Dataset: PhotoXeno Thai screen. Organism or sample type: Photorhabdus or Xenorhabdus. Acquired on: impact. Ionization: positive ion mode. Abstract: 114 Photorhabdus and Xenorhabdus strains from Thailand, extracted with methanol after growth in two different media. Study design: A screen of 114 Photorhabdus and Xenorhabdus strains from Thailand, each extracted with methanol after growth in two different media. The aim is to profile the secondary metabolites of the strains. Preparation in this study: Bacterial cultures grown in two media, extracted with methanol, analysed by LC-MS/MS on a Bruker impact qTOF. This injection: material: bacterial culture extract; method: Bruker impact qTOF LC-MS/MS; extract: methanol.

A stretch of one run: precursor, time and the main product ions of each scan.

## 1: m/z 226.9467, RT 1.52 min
98.095 13
108.986 20
111.090 15
112.108 17
138.055 10
139.058 11
144.010 9
152.107 12
155.066 22
158.964 100

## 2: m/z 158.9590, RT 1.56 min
105.070 24
115.053 86
116.047 27
117.057 87
122.083 13
130.064 78
131.069 18
132.079 100
142.065 25
143.073 16

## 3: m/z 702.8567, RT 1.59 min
175.035 31
226.952 35
249.060 100
264.133 12
283.107 12
327.089 20
441.296 42
442.300 25
698.273 22
699.264 12

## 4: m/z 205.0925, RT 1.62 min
115.053 41
117.056 26
118.064 100
130.065 20
132.080 24
142.065 20
143.072 39
144.080 34
146.059 75
188.070 11

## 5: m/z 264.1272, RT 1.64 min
98.059 26
107.048 100
110.071 15
113.070 15
130.049 25
132.101 20
136.075 50
142.050 13
155.081 15
198.112 20

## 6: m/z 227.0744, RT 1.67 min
113.033 17
113.106 51
118.065 10
141.102 42
155.059 43
169.076 20
183.091 31
184.088 10
212.118 100
213.122 11

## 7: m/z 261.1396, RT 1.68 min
98.059 27
107.048 100
113.070 15
130.049 21
132.101 21
136.075 55
142.050 11
154.073 20
155.081 13
198.112 14

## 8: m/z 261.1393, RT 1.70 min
98.059 25
107.048 100
108.051 10
113.070 14
130.049 19
132.101 21
136.075 72
154.073 20
155.081 16
198.112 14

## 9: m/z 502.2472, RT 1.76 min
102.054 5
132.101 8
187.107 100
188.111 6
197.128 7
199.071 11
217.082 15
243.133 5
261.144 12
298.141 7

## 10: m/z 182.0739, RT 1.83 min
97.967 100
101.003 78
103.053 36
107.048 49
115.055 52
117.069 35
122.082 32
142.957 35
145.077 31
153.104 45

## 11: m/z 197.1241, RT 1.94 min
97.075 13
98.058 22
103.054 40
107.047 17
120.079 100
121.083 22
124.111 14
130.086 13
154.073 44
197.128 26

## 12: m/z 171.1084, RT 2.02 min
98.096 53
107.058 56
114.090 56
121.077 98
123.090 53
128.048 57
128.061 59
131.069 60
143.072 100
167.073 55

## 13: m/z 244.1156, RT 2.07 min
103.053 19
104.056 10
110.071 23
120.080 100
130.085 20
141.102 10
142.051 14
147.113 12
169.086 9
197.128 37

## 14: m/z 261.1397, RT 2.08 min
98.059 21
107.048 100
113.070 12
130.049 11
132.101 16
136.075 50
142.049 9
154.073 19
155.081 17
198.112 11

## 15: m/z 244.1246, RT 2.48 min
98.059 38
103.054 15
110.070 32
120.081 100
123.005 18
129.103 13
130.064 90
130.085 16
154.073 25
156.079 36

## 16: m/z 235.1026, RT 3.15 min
117.056 25
130.065 51
133.051 44
148.075 100
158.060 35
159.068 31
173.083 35
174.091 32
176.071 94
218.082 27

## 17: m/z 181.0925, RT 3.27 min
97.968 35
101.002 26
112.111 16
115.055 27
121.075 11
122.084 12
125.070 100
128.936 10
135.090 32
181.096 32

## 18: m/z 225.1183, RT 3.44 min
97.073 3
98.059 5
108.044 9
125.070 74
126.073 3
128.066 3
153.103 14
158.027 13
181.097 100
212.037 21

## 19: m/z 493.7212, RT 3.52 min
127.086 4
155.081 15
213.087 3
229.155 6
230.113 100
231.116 6
240.171 3
268.165 4

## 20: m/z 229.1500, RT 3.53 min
97.075 2
98.059 4
116.070 3
125.070 68
126.074 4
129.103 3
153.065 2
153.102 10
181.097 100
182.100 11

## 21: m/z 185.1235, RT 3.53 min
97.968 59
112.111 86
113.034 62
114.090 56
116.049 84
125.070 69
128.060 44
135.090 60
144.044 100
183.092 93

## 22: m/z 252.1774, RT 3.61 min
121.075 9
122.083 7
123.054 5
123.090 6
149.070 12
150.078 17
151.086 31
177.103 7
193.134 100
194.136 12

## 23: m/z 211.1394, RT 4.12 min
98.059 84
114.090 26
127.085 8
137.070 6
138.127 44
153.066 16
154.073 100
155.078 11
155.154 15
183.149 38

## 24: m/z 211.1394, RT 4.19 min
98.059 79
114.090 29
127.086 6
137.071 7
138.127 42
153.065 17
154.073 100
155.078 11
155.154 20
183.149 33

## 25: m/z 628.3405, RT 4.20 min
227.139 7
415.219 29
589.326 12
597.839 100
598.340 58
598.842 19
619.834 92
620.335 53
620.836 20
628.345 32

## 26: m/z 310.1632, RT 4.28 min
104.052 86
120.080 13
129.102 20
130.086 13
147.112 31
217.133 25
226.155 11
244.165 100
245.128 11
245.168 12

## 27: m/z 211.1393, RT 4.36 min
98.059 100
110.059 8
114.090 86
127.086 11
138.127 56
153.066 9
154.073 40
155.154 9
183.149 29
194.118 7

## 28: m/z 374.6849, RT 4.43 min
126.101 3
159.092 6
188.070 6
205.098 3
230.165 4
279.198 37
279.699 9
280.200 2
372.238 100
372.739 35

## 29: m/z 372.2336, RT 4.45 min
112.085 2
126.102 4
159.092 6
188.071 7
205.097 3
230.165 2
256.196 2
279.198 35
279.699 10
372.238 100

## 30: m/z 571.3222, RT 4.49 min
211.144 21
230.114 17
244.130 16
247.110 19
344.163 25
540.819 100
541.319 49
562.812 93
563.314 41
568.351 15

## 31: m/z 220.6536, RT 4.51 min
120.081 31
132.081 20
134.958 21
144.079 17
146.058 19
154.064 16
167.103 16
191.085 43
192.092 100
219.079 17

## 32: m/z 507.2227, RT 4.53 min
116.070 24
120.080 20
171.149 17
181.097 14
199.144 21
213.123 100
245.095 14
328.166 16
392.164 18
507.227 13

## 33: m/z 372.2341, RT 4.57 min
130.050 5
147.077 5
159.092 6
167.083 4
183.149 5
188.071 8
244.166 5
279.198 35
279.700 8
372.238 100

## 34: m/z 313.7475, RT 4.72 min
114.090 100
142.086 91
143.089 8
185.165 19
188.176 26
196.133 9
213.160 44
220.168 7
301.260 12
313.752 13

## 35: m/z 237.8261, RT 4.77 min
111.042 8
112.085 7
120.080 100
121.081 14
131.047 7
144.045 8
159.095 20
192.103 20
202.086 7
237.828 27

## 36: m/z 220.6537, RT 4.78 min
105.069 52
114.101 52
115.053 36
120.079 71
130.063 35
134.954 30
172.114 42
174.090 36
191.085 100
192.093 76

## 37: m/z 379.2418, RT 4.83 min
126.102 3
159.092 5
188.071 6
205.097 3
230.166 3
244.166 2
286.206 33
286.707 8
349.723 2
379.245 100

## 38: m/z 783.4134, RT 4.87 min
200.139 11
211.145 6
228.134 8
248.124 10
308.197 13
409.245 7
458.260 8
555.313 100
556.312 31
557.312 5

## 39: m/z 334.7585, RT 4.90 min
114.090 100
115.094 6
142.086 75
143.089 6
185.165 31
213.161 40
230.197 15
326.245 33
327.248 6
334.763 11

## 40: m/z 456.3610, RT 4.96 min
98.059 19
126.054 16
169.134 63
195.112 6
197.128 55
198.132 5
263.139 94
264.142 13
360.192 100
361.195 19

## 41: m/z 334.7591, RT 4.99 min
114.091 100
115.094 6
142.086 83
143.089 7
185.165 42
213.161 50
230.198 17
326.245 46
327.249 8
334.763 17

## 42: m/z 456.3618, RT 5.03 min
98.059 18
126.055 16
169.134 63
195.113 6
197.129 62
229.154 12
263.139 98
264.142 12
360.192 100
361.196 21

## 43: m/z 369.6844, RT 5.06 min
116.070 33
120.080 43
133.060 22
155.081 44
183.149 23
213.086 44
217.134 16
230.113 100
337.224 27
365.218 17

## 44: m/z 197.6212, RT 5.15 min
98.058 100
100.075 35
107.012 20
124.111 41
134.084 15
135.044 14
154.073 73
156.079 25
169.133 25
178.010 14

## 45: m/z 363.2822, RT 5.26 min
114.090 88
142.086 100
185.165 32
188.176 38
203.081 16
213.160 61
316.166 85
317.169 18
326.244 77
363.287 41

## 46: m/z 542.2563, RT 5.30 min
116.070 59
120.080 29
155.081 28
183.149 74
197.128 27
211.144 68
215.140 51
229.155 100
326.206 32
425.277 47

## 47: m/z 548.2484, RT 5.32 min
126.054 3
155.118 3
183.113 2
195.113 2
200.139 17
228.135 7
229.155 44
325.187 3
326.207 100

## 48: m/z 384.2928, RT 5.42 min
114.091 48
142.086 43
185.165 62
213.161 69
214.163 8
278.220 16
326.244 100
327.247 16
329.266 25
384.297 30

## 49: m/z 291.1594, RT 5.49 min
105.068 41
110.070 39
116.069 27
120.079 34
128.071 25
130.065 86
132.044 25
132.080 100
178.086 80
211.145 26

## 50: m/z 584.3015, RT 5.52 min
116.070 8
147.076 11
215.139 9
229.155 8
244.129 100
245.132 12
256.167 6
360.192 12
512.287 5
584.305 4

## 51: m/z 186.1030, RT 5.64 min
98.060 12
99.069 8
100.074 100
101.077 9
110.059 61
111.043 58
128.071 58
144.112 10
146.082 8
170.083 8

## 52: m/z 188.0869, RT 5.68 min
98.060 15
100.075 100
101.078 6
110.059 78
111.043 50
111.062 6
128.070 93
129.073 7
146.081 5
170.081 6

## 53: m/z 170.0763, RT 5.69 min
98.059 11
100.075 100
101.080 8
102.913 2
104.049 2
110.059 70
111.043 46
112.045 5
118.066 2
128.070 43

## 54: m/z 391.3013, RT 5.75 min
114.091 100
115.094 7
116.070 4
120.080 14
142.086 55
143.089 5
185.165 15
213.161 14
326.246 11
343.283 13

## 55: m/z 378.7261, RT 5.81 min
116.070 12
120.080 11
159.092 5
188.070 8
205.099 5
220.143 5
229.150 14
285.689 38
286.192 7
378.730 100

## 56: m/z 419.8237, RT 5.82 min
188.176 10
213.159 9
215.107 25
232.133 55
233.117 12
250.144 100
326.244 53
390.155 12
407.181 37
408.166 16

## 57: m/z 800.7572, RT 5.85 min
116.070 22
195.115 22
213.123 50
227.104 24
229.155 51
244.131 25
344.183 100
345.184 33
425.190 30
588.301 45

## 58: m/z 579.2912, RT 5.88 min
116.070 20
226.156 12
229.154 100
230.157 17
326.208 84
327.211 17
435.295 12
435.799 12
570.785 16
579.290 13

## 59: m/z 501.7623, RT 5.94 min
105.032 11
116.070 100
134.071 27
147.076 13
229.154 9
247.155 23
275.150 11
457.176 24
469.173 12
487.188 10

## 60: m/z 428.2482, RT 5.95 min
169.133 51
171.113 49
197.129 63
199.108 73
263.139 78
280.165 20
296.197 39
298.176 100
360.192 22
397.244 64

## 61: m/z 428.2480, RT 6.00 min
197.128 19
199.108 21
263.139 100
264.143 16
296.197 22
297.187 69
297.688 23
298.177 55
360.192 71
397.244 62

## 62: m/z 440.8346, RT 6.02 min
114.091 9
116.070 10
142.085 14
185.164 22
213.160 39
326.244 100
327.246 17
388.720 17
439.244 22
439.327 9

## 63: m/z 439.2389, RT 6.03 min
116.069 23
142.086 16
171.113 11
185.165 22
213.160 38
229.154 13
326.243 100
327.247 23
388.720 23
439.243 31

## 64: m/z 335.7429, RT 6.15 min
129.102 32
130.086 34
147.113 82
171.149 100
185.165 61
199.144 45
213.160 56
242.188 12
260.197 100
261.200 14

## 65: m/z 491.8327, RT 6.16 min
116.070 11
185.128 40
256.202 11
275.171 11
284.196 19
355.270 10
383.266 8
388.255 15
487.324 8
491.837 100

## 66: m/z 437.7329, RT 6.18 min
116.070 100
117.074 5
134.071 8
225.123 7
230.113 8
247.154 7
250.144 15
275.151 7
408.189 18
435.295 5

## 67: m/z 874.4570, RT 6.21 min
211.143 88
229.155 82
230.112 46
326.207 86
360.192 63
408.188 61
455.315 61
521.269 46
549.267 100
874.460 64

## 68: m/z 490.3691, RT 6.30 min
116.069 25
142.085 11
185.164 17
213.160 27
326.244 100
327.248 16
374.079 11
439.329 16
488.791 16
490.374 8

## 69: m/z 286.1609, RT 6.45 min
109.099 39
133.059 54
135.116 54
153.126 48
192.089 42
193.097 58
211.146 53
220.087 37
221.092 100
222.095 40

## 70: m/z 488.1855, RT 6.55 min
212.052 22
215.139 34
273.159 16
330.131 29
385.190 40
413.185 37
441.184 18
459.192 100
460.195 37
470.160 17

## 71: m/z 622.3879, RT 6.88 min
120.080 21
147.113 8
229.155 31
233.165 15
326.206 8
388.258 17
492.317 19
492.817 16
548.863 11
622.393 100

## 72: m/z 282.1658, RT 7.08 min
191.085 59
192.093 90
193.096 16
202.077 15
203.085 25
204.093 15
205.100 10
219.081 10
220.088 100
221.091 18

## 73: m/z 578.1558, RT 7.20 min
134.026 98
232.137 46
283.119 100
284.128 73
303.100 55
340.103 37
342.116 74
370.113 35
445.141 99
446.145 39

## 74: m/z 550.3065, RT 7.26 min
111.042 3
128.070 15
140.143 23
144.101 5
170.081 36
188.092 29
200.165 100
201.167 14
303.209 4
363.228 5

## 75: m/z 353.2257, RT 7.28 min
114.089 69
126.126 80
136.975 87
144.043 85
144.078 61
151.002 100
166.993 79
198.931 65
220.091 49
284.128 51

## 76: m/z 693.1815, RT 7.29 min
179.048 41
220.097 74
296.128 34
308.091 96
309.136 31
310.142 20
311.152 82
312.155 17
342.116 100
343.119 21

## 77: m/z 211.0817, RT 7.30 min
98.059 15
115.054 27
138.128 11
140.049 15
154.072 15
167.061 27
168.068 14
169.076 100
192.068 11
193.077 82

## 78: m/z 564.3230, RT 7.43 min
128.070 18
154.159 22
155.162 3
158.118 4
170.082 31
188.092 27
214.180 100
215.184 18
377.243 5
564.326 7

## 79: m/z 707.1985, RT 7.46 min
211.021 5
220.096 10
233.105 7
265.031 8
306.149 4
324.159 100
325.163 21
340.064 8
356.132 23
357.133 7

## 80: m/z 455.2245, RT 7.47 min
126.102 100
127.105 7
352.191 12
353.193 2
383.245 3
394.212 4
411.239 10
412.244 3
455.230 2

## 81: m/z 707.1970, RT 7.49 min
211.019 5
220.097 8
233.104 6
265.031 9
324.159 100
325.162 24
326.208 5
340.065 5
356.131 28
357.134 5

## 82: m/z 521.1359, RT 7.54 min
134.026 79
220.097 55
268.097 27
283.121 100
296.127 28
310.144 39
311.151 34
324.159 47
342.116 39
388.121 34

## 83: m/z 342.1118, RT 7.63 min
131.002 18
134.955 100
142.992 36
163.954 17
169.042 18
184.206 22
212.033 16
220.089 22
235.112 18
308.100 17

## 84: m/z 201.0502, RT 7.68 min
98.058 24
103.053 31
115.053 17
117.069 23
120.044 25
127.053 100
128.061 51
131.049 18
145.065 24
155.057 100

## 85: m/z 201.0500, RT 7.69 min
98.059 26
103.053 20
115.053 10
126.046 13
127.054 53
128.061 27
131.049 16
145.064 9
154.074 18
155.060 100

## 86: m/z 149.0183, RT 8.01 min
100.943 17
101.011 17
103.055 15
108.079 19
110.031 17
111.043 39
116.908 16
118.071 31
121.028 100
131.065 19

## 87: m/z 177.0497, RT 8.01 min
97.994 9
101.003 23
103.052 11
106.999 11
116.006 7
117.068 8
121.028 55
121.036 40
149.023 100
150.025 16

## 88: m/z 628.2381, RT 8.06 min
408.158 21
438.171 15
465.181 45
466.182 15
494.159 100
495.164 26
511.187 84
512.188 25
611.216 19
628.242 17

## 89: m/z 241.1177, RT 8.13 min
105.069 29
107.048 54
135.043 80
152.062 32
163.076 28
165.070 53
167.085 33
211.076 74
212.084 100
213.090 46

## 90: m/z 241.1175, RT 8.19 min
103.054 25
107.049 44
120.080 56
123.043 24
135.044 33
163.075 44
165.071 48
211.074 61
212.083 100
213.089 40

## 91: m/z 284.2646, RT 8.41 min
115.053 10
191.085 60
192.093 90
193.095 22
202.077 18
203.086 28
204.091 13
205.102 15
220.088 100
221.092 26

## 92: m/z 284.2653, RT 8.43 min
191.086 65
192.093 81
193.097 22
202.078 24
203.085 27
204.090 11
205.101 14
219.080 8
220.088 100
221.092 17

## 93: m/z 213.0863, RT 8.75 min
103.053 37
107.048 100
109.027 16
115.054 16
128.062 20
135.044 40
152.062 67
165.070 61
166.076 17
167.085 27

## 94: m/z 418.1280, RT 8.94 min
107.084 17
119.085 100
120.089 10
131.002 8
135.078 16
144.066 7
149.024 26
273.234 7
415.305 5
418.130 5

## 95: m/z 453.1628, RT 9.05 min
130.086 19
135.079 13
173.078 11
202.101 11
213.956 14
230.046 10
232.206 10
281.127 16
438.153 11
453.169 100

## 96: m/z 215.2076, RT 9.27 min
98.059 45
114.046 23
114.090 26
138.132 23
142.078 31
158.194 30
191.085 97
192.092 23
204.099 19
215.211 100

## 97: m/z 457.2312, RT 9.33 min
109.099 7
120.966 7
155.013 5
195.001 5
211.004 6
297.243 16
337.232 7
399.192 8
417.201 100
418.204 10

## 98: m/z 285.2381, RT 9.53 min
186.222 22
191.085 53
192.091 100
193.096 67
202.077 18
203.085 48
204.090 49
205.097 23
220.089 39
221.092 100

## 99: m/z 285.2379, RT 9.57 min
191.085 63
192.093 94
193.096 100
202.078 34
203.083 31
204.091 26
205.098 27
206.104 29
220.087 61
221.092 79

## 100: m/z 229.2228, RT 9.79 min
95.084 2
103.085 3
172.206 100
173.209 6
192.093 3

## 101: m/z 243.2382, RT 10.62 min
98.060 14
98.099 5
98.983 17
115.055 7
120.081 36
154.075 25
186.221 100
187.224 12
188.229 6
200.238 22

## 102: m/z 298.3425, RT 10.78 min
95.084 3
115.053 1
154.941 1
197.117 1
204.092 1
225.149 3
239.162 2
295.226 22
296.230 6
298.347 100

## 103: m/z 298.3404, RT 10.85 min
95.085 8
109.099 18
115.055 6
136.931 10
192.092 10
220.089 17
225.152 8
239.163 11
295.226 100
296.229 45

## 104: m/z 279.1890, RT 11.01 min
115.055 9
191.086 42
192.093 100
193.098 14
202.077 23
203.085 30
204.091 10
205.100 14
220.088 96
221.091 20

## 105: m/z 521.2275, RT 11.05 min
176.992 14
195.003 26
211.112 11
239.107 14
325.273 12
388.131 29
415.154 12
430.177 100
431.181 27
519.269 35

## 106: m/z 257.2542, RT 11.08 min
95.083 3
97.100 3
101.950 5
121.075 3
136.930 4
167.073 22
179.961 3
182.081 3
200.237 100
201.241 16

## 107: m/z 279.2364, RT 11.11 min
105.032 11
191.086 52
192.093 100
193.098 13
202.078 16
203.085 30
204.092 10
205.101 17
220.088 86
221.093 15

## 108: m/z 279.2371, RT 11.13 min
190.077 9
191.086 44
192.093 79
193.094 11
202.078 20
203.085 29
204.092 13
205.100 10
220.088 100
221.093 10

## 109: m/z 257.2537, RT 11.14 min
101.949 5
111.116 3
117.100 3
121.101 5
136.933 4
139.005 3
167.073 8
175.908 3
200.237 100
201.240 13

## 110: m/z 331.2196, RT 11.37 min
107.085 25
129.101 23
142.161 27
152.949 21
175.036 25
257.258 23
284.141 17
310.177 20
329.187 18
331.223 100

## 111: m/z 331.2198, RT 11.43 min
101.002 16
105.069 18
119.083 17
123.098 18
129.100 28
130.085 18
147.986 15
152.951 20
327.377 17
331.224 100

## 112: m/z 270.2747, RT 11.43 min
95.085 7
102.090 19
105.064 7
109.100 10
126.968 8
140.995 10
158.155 100
159.156 17
167.072 21
180.080 32

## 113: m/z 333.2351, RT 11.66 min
101.948 9
130.085 17
147.113 13
154.945 9
162.091 9
171.151 9
179.965 9
197.978 10
213.158 16
333.239 100

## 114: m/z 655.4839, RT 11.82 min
175.034 3
333.240 100
334.244 15
335.270 2
345.240 73
346.244 15
347.243 2
351.250 5
363.252 2

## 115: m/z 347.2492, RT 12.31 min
101.058 34
109.063 40
121.100 33
145.097 39
149.036 33
152.121 33
162.056 33
267.162 100
285.172 52
325.253 35

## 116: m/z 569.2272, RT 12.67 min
163.118 2
175.033 5
191.008 2
204.059 2
213.010 2
311.002 3
357.141 3
525.217 2
567.339 2
569.229 100

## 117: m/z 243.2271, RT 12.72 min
97.100 34
98.058 38
103.075 58
107.083 36
117.088 30
120.081 100
131.032 26
135.115 50
154.074 27
175.036 27

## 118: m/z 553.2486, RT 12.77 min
218.075 2
287.196 71
288.199 11
289.203 2
305.208 2
419.184 2
551.405 4
553.255 100
